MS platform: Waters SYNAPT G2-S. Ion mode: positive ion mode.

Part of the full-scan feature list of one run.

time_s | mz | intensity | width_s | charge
456 | 277.143 | 2.9e3 | 15 | -
456 | 245.079 | 2.8e3 | 12 | -
456 | 231.138 | 2.7e3 | 20 | -
456 | 493.276 | 2.5e3 | 25 | -
467 | 242.284 | 1.4e4 | 16 | 1
475 | 228.269 | 4.0e3 | 21 | -
479 | 258.279 | 1.3e4 | 28 | -
484 | 337.234 | 4.0e3 | 12 | -
495 | 332.331 | 7.5e3 | 16 | -
499 | 241.178 | 4.4e3 | 20 | -
503 | 139.988 | 5.3e3 | 153 | 1
503 | 320.256 | 3.7e3 | 21 | -
503 | 100.957 | 3.0e3 | 149 | -
503 | 402.357 | 2.9e3 | 13 | -
503 | 115.965 | 2.3e3 | 158 | -
511 | 235.169 | 7.6e3 | 20 | -
518 | 365.136 | 5.5e4 | 15 | 1
523 | 654.381 | 4.2e3 | 20 | -
523 | 269.209 | 3.8e3 | 20 | -
523 | 395.240 | 3.6e3 | 20 | -
523 | 659.371 | 2.7e3 | 12 | -
527 | 335.125 | 3.2e4 | 17 | -
527 | 551.320 | 1.9e4 | 28 | -
527 | 566.329 | 1.8e4 | 20 | -
527 | 351.099 | 1.4e4 | 24 | -
527 | 556.644 | 9.3e3 | 17 | -
527 | 579.352 | 5.8e3 | 12 | -
527 | 610.355 | 5.0e3 | 17 | -
527 | 522.302 | 3.9e3 | 12 | -
531 | 661.392 | 3.2e4 | 17 | -
531 | 705.418 | 3.0e4 | 28 | -
531 | 713.406 | 1.5e4 | 17 | 1
531 | 669.379 | 1.4e4 | 21 | -
531 | 691.895 | 1.3e4 | 13 | -
531 | 478.278 | 9.2e3 | 17 | -
531 | 639.882 | 8.9e3 | 13 | -
531 | 647.368 | 6.5e3 | 13 | 2
531 | 512.618 | 2.5e3 | 12 | -
531 | 677.370 | 2.3e3 | 28 | -
535 | 573.341 | 3.4e4 | 17 | 2
535 | 603.341 | 1.4e4 | 20 | -
535 | 559.314 | 7.9e3 | 20 | 2
535 | 529.315 | 6.7e3 | 17 | 2
535 | 618.370 | 6.1e3 | 25 | -
535 | 582.330 | 4.0e3 | 13 | -
540 | 463.276 | 4.3e4 | 20 | -
540 | 815.511 | 2.9e4 | 12 | -
540 | 485.289 | 2.2e4 | 15 | -
540 | 831.485 | 7.9e3 | 12 | -
540 | 810.556 | 7.4e3 | 12 | -
540 | 507.803 | 4.1e3 | 15 | -
543 | 683.433 | 9.3e4 | 17 | -
543 | 727.459 | 8.6e4 | 17 | -
543 | 771.485 | 4.0e4 | 17 | 1
543 | 766.529 | 9.0e3 | 17 | -
543 | 228.232 | 4.0e3 | 17 | -
547 | 551.354 | 3.2e4 | 15 | -
547 | 507.329 | 2.6e4 | 15 | -
547 | 611.354 | 7.3e3 | 12 | -
547 | 331.224 | 7.2e3 | 12 | -
547 | 313.213 | 4.3e3 | 15 | -
552 | 363.250 | 3.8e3 | 17 | -
560 | 561.396 | 3.2e3 | 13 | -
564 | 429.318 | 1.2e5 | 17 | -
564 | 473.344 | 7.6e4 | 17 | -
564 | 385.292 | 7.6e4 | 17 | -
564 | 341.266 | 5.0e4 | 17 | 1
564 | 297.240 | 4.9e4 | 17 | 1
564 | 489.318 | 7.7e3 | 25 | -
564 | 533.343 | 3.1e3 | 29 | -
564 | 357.240 | 3.0e3 | 20 | -
564 | 535.324 | 2.9e3 | 25 | -
568 | 447.271 | 2.4e3 | 29 | -
575 | 311.255 | 5.0e4 | 15 | 1
575 | 355.281 | 1.7e4 | 15 | 1
575 | 427.245 | 6.3e3 | 20 | -
575 | 443.334 | 3.9e3 | 29 | -
575 | 399.307 | 3.7e3 | 29 | 1
575 | 184.889 | 3.3e3 | 88 | -
575 | 327.228 | 2.8e3 | 15 | -
580 | 337.235 | 9.9e3 | 13 | -
580 | 531.385 | 9.0e3 | 12 | -
580 | 487.360 | 7.3e3 | 12 | -
580 | 311.126 | 7.1e3 | 24 | 1
580 | 557.093 | 3.4e3 | 17 | 1
580 | 575.412 | 3.2e3 | 32 | -
580 | 327.100 | 2.6e3 | 24 | -
580 | 256.264 | 2.4e3 | 17 | -
584 | 282.279 | 3.9e3 | 17 | -
589 | 359.240 | 5.9e3 | 257 | -
589 | 668.619 | 3.4e3 | 13 | -
597 | 325.271 | 1.5e4 | 20 | 1
597 | 545.402 | 2.3e3 | 12 | -
600 | 413.323 | 4.1e4 | 20 | -
600 | 457.349 | 3.5e4 | 20 | -
600 | 369.297 | 3.3e4 | 17 | -
600 | 501.376 | 1.4e4 | 20 | -
600 | 550.628 | 1.4e4 | 17 | 1
604 | 170.097 | 7.2e3 | 242 | -
620 | 427.339 | 7.5e3 | 20 | -
